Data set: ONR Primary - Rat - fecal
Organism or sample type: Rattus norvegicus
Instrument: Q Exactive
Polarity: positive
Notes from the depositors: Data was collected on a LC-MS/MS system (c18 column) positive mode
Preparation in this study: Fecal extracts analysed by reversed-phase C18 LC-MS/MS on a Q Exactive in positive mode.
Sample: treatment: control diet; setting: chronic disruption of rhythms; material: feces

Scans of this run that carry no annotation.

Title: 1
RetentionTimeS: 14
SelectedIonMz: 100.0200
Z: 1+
moz: [56.0500, 56.9653, 58.9538, 58.9982, 59.9990, 77.0086, 78.0094, 82.0139, 83.0144, 95.0190]
I: [34, 41, 135, 682, 46, 536, 41, 999, 64, 105]

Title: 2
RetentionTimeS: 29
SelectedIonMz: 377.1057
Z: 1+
moz: [74.0603, 79.0416, 91.8664, 133.0831, 183.8309, 269.1886, 277.0196, 377.1067]
I: [129, 155, 137, 159, 182, 156, 174, 999]

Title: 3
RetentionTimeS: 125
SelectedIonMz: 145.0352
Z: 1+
moz: [62.9294, 84.9598, 85.9633, 97.0076, 102.9704, 103.9554, 104.0080, 117.0698, 120.9807, 121.9661, 122.0192]
I: [54, 714, 27, 65, 95, 22, 22, 73, 25, 246, 999]

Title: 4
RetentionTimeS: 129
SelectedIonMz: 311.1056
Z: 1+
moz: [55.0547, 71.9646, 87.9810, 166.1720, 197.0893, 211.0533, 221.8035, 281.8876, 311.1066]
I: [36, 38, 42, 43, 80, 254, 44, 42, 999]

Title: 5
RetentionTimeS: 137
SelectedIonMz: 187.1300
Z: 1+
moz: [57.0764, 70.0660, 83.0858, 85.9461, 88.0216, 131.8465, 146.0596, 170.0884, 187.1261]
I: [55, 49, 98, 52, 999, 61, 112, 59, 322]

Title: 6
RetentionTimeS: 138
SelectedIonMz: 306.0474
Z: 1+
moz: [69.9848, 231.1137, 258.0448, 291.0242, 306.0471]
I: [57, 57, 135, 122, 999]

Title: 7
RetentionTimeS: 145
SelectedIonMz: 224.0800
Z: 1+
moz: [67.0546, 93.0699, 125.0153, 151.0312, 163.0310, 165.0101, 179.0623, 189.0466, 206.0728, 207.0572, 208.0615, 224.0835]
I: [69, 27, 789, 28, 80, 27, 475, 80, 98, 999, 70, 174]

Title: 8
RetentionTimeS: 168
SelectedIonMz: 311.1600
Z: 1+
moz: [69.9483, 95.1182, 225.1112, 265.0857, 303.2938]
I: [146, 135, 999, 190, 185]

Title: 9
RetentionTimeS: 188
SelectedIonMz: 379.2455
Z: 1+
moz: [72.0813, 86.0969, 110.8611, 114.9066, 120.0810, 177.8440, 185.1653, 379.2469]
I: [93, 99, 43, 46, 61, 51, 82, 999]

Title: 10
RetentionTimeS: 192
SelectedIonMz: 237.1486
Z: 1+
moz: [67.0547, 69.0703, 81.0701, 91.0543, 95.0854, 107.0852, 109.1011, 121.1013, 123.1167, 159.1162, 177.1277, 177.1633, 219.1379, 237.1457]
I: [98, 96, 311, 109, 999, 258, 553, 384, 150, 117, 156, 126, 251, 643]

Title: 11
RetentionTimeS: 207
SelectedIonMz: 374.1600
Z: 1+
moz: [145.0653, 162.0677, 213.0579, 213.1279, 241.1222, 259.1329, 260.1371, 277.1443, 293.1191, 321.1160, 339.1261, 340.1281, 357.1388, 374.1642]
I: [70, 30, 31, 102, 399, 511, 65, 56, 69, 313, 999, 109, 111, 62]

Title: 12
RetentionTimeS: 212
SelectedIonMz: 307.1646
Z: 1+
moz: [95.0858, 97.0649, 108.0446, 122.0602, 138.0914, 150.0550, 164.0708, 216.1026, 230.1172, 244.1329, 272.1286, 289.1542, 289.1806, 290.1387]
I: [258, 313, 241, 460, 672, 970, 298, 245, 301, 303, 619, 999, 280, 276]

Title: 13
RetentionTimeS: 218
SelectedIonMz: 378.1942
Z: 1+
moz: [119.0854, 133.1012, 145.1012, 159.1170, 215.1798, 216.1830, 261.1849, 297.1518, 343.1586]
I: [23, 100, 42, 48, 999, 93, 36, 169, 46]

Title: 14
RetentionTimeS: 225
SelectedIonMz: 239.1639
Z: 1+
moz: [81.0702, 97.0648, 113.0597, 119.0855, 125.0598, 127.1118, 151.0756, 161.1330, 179.1430, 183.1175, 193.0857, 193.1587, 221.1538, 239.1604]
I: [88, 510, 497, 92, 267, 231, 90, 178, 87, 165, 313, 999, 733, 759]

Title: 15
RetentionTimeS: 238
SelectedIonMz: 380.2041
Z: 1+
moz: [66.9183, 81.0705, 93.0702, 95.0858, 109.1014, 119.0858, 145.1014, 147.1170, 157.1018, 159.1161, 171.1173, 253.1964, 317.1756, 380.2057]
I: [59, 67, 56, 90, 94, 67, 73, 93, 77, 60, 65, 100, 56, 999]

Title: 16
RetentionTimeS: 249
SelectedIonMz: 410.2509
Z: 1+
moz: [81.0699, 83.0859, 91.9105, 95.0854, 107.0855, 109.1012, 121.1008, 157.1016, 171.1164, 199.8068, 259.2048, 287.1325, 288.0952, 410.2524]
I: [48, 30, 39, 37, 28, 30, 37, 53, 33, 31, 31, 33, 36, 999]

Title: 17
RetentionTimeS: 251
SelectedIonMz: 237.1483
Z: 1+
moz: [81.0701, 93.0697, 95.0854, 107.0492, 121.0650, 135.0807, 159.1175, 167.0697, 173.1315, 177.1276, 191.1423, 201.1283, 219.1390, 237.1455]
I: [247, 292, 93, 372, 301, 108, 84, 469, 88, 999, 103, 96, 242, 787]

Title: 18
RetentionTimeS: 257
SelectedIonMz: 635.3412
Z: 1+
moz: [148.0734, 202.0840, 203.0883, 204.0631, 206.0785, 327.1673, 331.1626, 332.1664]
I: [260, 475, 24, 161, 175, 181, 999, 81]

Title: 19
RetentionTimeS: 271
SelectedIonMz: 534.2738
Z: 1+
moz: [51.9538, 80.9884, 295.0280, 348.2122, 362.2314, 411.2219, 429.2323, 447.2419, 448.2490, 465.2512, 493.2452, 511.2579, 512.2651]
I: [49, 66, 69, 77, 313, 128, 338, 999, 102, 550, 127, 917, 101]

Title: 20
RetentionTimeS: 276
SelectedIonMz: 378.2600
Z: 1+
moz: [109.1012, 195.1170, 251.1790, 267.1745, 269.1898, 270.1932, 297.1845, 315.1951, 316.1987, 337.1771, 338.1803, 355.1881, 356.1908, 361.2527]
I: [35, 88, 223, 105, 690, 88, 91, 411, 34, 999, 107, 468, 89, 66]

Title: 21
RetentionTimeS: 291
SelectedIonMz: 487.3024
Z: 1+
moz: [64.9778, 81.0701, 93.0700, 95.0857, 107.0856, 109.1015, 119.0866, 123.1172, 159.0922, 159.1179, 187.9184, 315.3382, 345.4145, 487.2954]
I: [63, 105, 74, 144, 101, 76, 67, 73, 69, 76, 63, 71, 79, 999]

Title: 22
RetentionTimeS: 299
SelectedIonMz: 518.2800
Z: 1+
moz: [64.0209, 95.0848, 102.0453, 111.0740, 413.2374, 431.2452, 449.2569, 449.5246, 450.2586, 467.2682, 495.2643]
I: [55, 52, 59, 63, 343, 503, 999, 62, 109, 651, 122]

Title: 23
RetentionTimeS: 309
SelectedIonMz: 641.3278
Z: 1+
moz: [202.0839, 212.0660, 213.0688, 224.0661, 225.0695, 315.1676, 337.1499, 338.1535, 349.1506, 641.3294]
I: [20, 374, 22, 999, 55, 203, 654, 53, 103, 21]

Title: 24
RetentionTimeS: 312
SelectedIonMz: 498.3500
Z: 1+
moz: [70.0655, 97.0648, 196.7826, 316.1047, 338.2692, 366.2645, 367.1382, 431.9597]
I: [999, 20, 25, 22, 80, 105, 24, 22]

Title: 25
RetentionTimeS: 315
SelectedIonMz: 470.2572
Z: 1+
moz: [80.9481, 171.1381, 180.1019, 429.2310, 430.2331, 447.2422, 448.2464]
I: [49, 35, 83, 284, 22, 999, 149]

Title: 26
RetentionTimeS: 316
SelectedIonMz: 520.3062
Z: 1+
moz: [81.0707, 122.9979, 208.9686, 501.3624, 520.3056]
I: [18, 27, 21, 41, 999]

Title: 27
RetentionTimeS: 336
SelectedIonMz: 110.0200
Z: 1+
moz: [67.0547, 72.9375, 77.9990, 81.0701, 87.0042, 88.0044, 90.9475, 96.0094]
I: [119, 32, 79, 43, 999, 50, 21, 93]

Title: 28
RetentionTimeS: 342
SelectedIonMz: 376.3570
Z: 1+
moz: [58.0656, 81.0700, 91.0543, 95.0858, 105.1287, 109.1012, 121.1006, 133.1012, 147.1170, 284.2574, 284.2944, 357.2765, 358.2828, 376.3616]
I: [403, 101, 999, 70, 59, 61, 84, 98, 82, 224, 270, 87, 123, 993]

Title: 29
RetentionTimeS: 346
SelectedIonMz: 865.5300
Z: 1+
moz: [80.9481, 82.9451, 437.2635, 473.2407, 474.2458]
I: [999, 34, 145, 391, 46]

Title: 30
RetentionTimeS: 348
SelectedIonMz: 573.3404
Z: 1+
moz: [146.0576, 148.0733, 202.0839, 203.0871, 281.1630, 315.1677, 316.1708, 327.1677, 328.1718, 573.3417]
I: [191, 274, 999, 58, 51, 611, 45, 258, 23, 64]

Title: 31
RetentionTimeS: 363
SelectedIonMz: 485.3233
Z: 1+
moz: [186.9946, 327.9981, 359.1589, 417.1126]
I: [114, 111, 999, 145]

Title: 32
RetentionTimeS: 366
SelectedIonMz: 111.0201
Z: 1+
moz: [55.0548, 56.9652, 77.9990, 87.0041, 88.0042, 89.0019, 91.9106, 96.0092, 97.0096, 98.0074]
I: [30, 27, 89, 999, 387, 75, 32, 105, 223, 21]

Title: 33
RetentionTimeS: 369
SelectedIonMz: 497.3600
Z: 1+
moz: [70.0543, 169.7964, 184.0737, 329.2449, 345.2404, 381.2834, 396.3303, 413.3011, 487.5192, 497.3611]
I: [28, 34, 298, 60, 43, 37, 35, 44, 44, 999]

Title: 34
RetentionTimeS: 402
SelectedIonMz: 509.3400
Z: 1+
moz: [401.3137, 445.3394, 446.3422, 501.5073, 509.3374]
I: [112, 999, 116, 63, 827]

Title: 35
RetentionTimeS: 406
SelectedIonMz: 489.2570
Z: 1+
moz: [75.0263, 80.9478, 90.9445, 90.9769, 136.8587, 141.0739, 203.2581, 269.9016, 271.2488, 296.2572, 389.4545, 421.2697, 422.2783, 489.2573]
I: [59, 57, 46, 387, 53, 64, 58, 60, 62, 60, 60, 999, 81, 89]

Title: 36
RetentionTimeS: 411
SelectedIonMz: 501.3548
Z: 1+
moz: [50.0099, 70.0655, 99.0737, 187.1120, 323.9406, 421.9286, 501.3560]
I: [46, 292, 58, 257, 58, 62, 999]

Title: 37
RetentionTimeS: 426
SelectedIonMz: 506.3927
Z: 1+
moz: [51.2655, 53.2840, 58.8106, 83.1833, 108.4871, 110.6856, 167.5479, 239.3271, 250.2705, 265.3802, 506.3940]
I: [52, 53, 44, 47, 53, 53, 56, 57, 57, 57, 999]

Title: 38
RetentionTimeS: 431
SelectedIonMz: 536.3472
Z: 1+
moz: [71.0859, 89.0597, 103.9584, 105.9340, 108.0478, 151.0759, 161.1730, 193.0034, 226.1513, 313.7138, 322.3104, 402.2795, 472.3784, 536.3498]
I: [64, 104, 61, 56, 136, 107, 71, 60, 65, 73, 94, 61, 135, 999]

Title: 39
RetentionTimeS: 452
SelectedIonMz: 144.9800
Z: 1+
moz: [62.9295, 103.9555, 121.9662, 144.9822]
I: [183, 123, 999, 58]

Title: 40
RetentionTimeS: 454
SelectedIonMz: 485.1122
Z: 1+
moz: [61.9619, 93.9297, 129.0095, 187.0359, 321.2768, 485.1130]
I: [14, 18, 16, 83, 44, 999]

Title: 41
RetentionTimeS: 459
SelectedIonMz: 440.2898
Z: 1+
moz: [90.9770, 109.1014, 121.1013, 135.1173, 155.1780, 158.9642, 161.1326, 173.0958, 274.1409, 277.2148, 440.2870]
I: [161, 100, 77, 75, 66, 101, 71, 74, 83, 115, 999]

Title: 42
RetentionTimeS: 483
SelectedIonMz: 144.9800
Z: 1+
moz: [62.9294, 103.9555, 121.9661, 144.9821]
I: [190, 124, 999, 60]

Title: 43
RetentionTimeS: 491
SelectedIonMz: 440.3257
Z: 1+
moz: [71.9006, 90.9769, 91.9091, 158.0342, 158.8113, 305.2813, 333.3728, 440.3261]
I: [10, 54, 12, 150, 12, 59, 12, 999]

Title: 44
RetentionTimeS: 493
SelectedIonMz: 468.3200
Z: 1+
moz: [54.9184, 57.0284, 172.0495, 173.0575, 187.0363, 206.2200, 213.0889, 319.2599, 468.3208]
I: [10, 12, 85, 24, 81, 15, 48, 218, 999]

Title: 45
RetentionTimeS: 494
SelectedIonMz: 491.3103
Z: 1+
moz: [64.9776, 90.9767, 91.9139, 138.8732, 141.0731, 341.2435, 342.2438, 491.3107]
I: [14, 51, 14, 13, 60, 266, 17, 999]

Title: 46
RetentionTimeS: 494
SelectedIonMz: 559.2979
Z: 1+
moz: [90.9763, 93.0296, 403.1993, 491.3106, 492.3145, 513.2938]
I: [60, 64, 58, 999, 104, 109]

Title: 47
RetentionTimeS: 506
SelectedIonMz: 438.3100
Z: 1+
moz: [55.4561, 64.8473, 66.3124, 69.4789, 76.4806, 289.2516, 303.2665, 438.3105]
I: [43, 43, 55, 42, 41, 230, 205, 999]

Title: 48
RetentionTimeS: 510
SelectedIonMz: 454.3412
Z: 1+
moz: [98.9076, 162.1209, 172.0495, 242.8963, 305.2808, 454.3415]
I: [15, 15, 174, 17, 37, 999]

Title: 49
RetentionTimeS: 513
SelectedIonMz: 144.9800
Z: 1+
moz: [62.9295, 103.9556, 121.9662, 144.9822]
I: [194, 131, 999, 54]

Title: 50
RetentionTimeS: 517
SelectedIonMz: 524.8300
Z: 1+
moz: [150.0579, 184.8892, 252.8765, 311.0212, 320.8646, 333.6538, 334.1697, 456.9471]
I: [71, 999, 720, 76, 454, 70, 77, 68]

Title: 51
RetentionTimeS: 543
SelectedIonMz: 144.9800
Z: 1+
moz: [62.9295, 103.9556, 121.9662, 144.9821]
I: [186, 128, 999, 59]

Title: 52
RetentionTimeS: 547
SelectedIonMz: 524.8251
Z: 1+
moz: [63.0750, 74.8820, 164.1326, 184.8890, 252.8767, 320.8644]
I: [48, 62, 55, 999, 617, 243]

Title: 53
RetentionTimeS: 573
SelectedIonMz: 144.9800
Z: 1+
moz: [62.9295, 103.9556, 121.9662, 144.9821]
I: [185, 111, 999, 61]

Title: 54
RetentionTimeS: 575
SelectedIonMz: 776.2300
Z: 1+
moz: [73.0471, 91.0574, 149.0453, 167.0555, 223.0641, 225.0428, 281.0523, 285.0094, 299.0609, 355.0704, 356.0730, 359.0286, 371.1015, 429.0901]
I: [525, 999, 111, 359, 386, 251, 137, 544, 800, 770, 126, 457, 234, 140]

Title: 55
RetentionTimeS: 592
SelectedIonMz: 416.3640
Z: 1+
moz: [107.9577, 120.1572, 150.0672, 151.0755, 152.0816, 177.0912, 191.1066, 416.3640]
I: [34, 42, 158, 999, 42, 132, 255, 360]

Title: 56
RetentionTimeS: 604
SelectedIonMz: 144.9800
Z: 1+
moz: [62.9295, 103.9556, 121.9662, 144.9823]
I: [167, 122, 999, 58]

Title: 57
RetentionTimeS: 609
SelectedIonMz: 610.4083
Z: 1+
moz: [66.0407, 137.0150, 166.1763, 240.0893, 283.2639, 345.1303, 457.2582, 569.3816, 570.3870]
I: [21, 25, 25, 25, 53, 41, 235, 999, 128]

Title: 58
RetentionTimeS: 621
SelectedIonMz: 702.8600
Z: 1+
moz: [90.9768, 123.0751, 158.9640, 226.9513, 362.9271, 502.7732]
I: [703, 51, 713, 999, 71, 57]

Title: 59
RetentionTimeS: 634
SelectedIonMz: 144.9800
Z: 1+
moz: [62.9295, 103.9555, 121.9662, 144.9822]
I: [183, 124, 999, 60]

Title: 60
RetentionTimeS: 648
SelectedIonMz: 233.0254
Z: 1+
moz: [87.9771, 100.0093, 104.0084, 147.0140, 190.1929, 190.9314]
I: [728, 81, 999, 157, 87, 67]
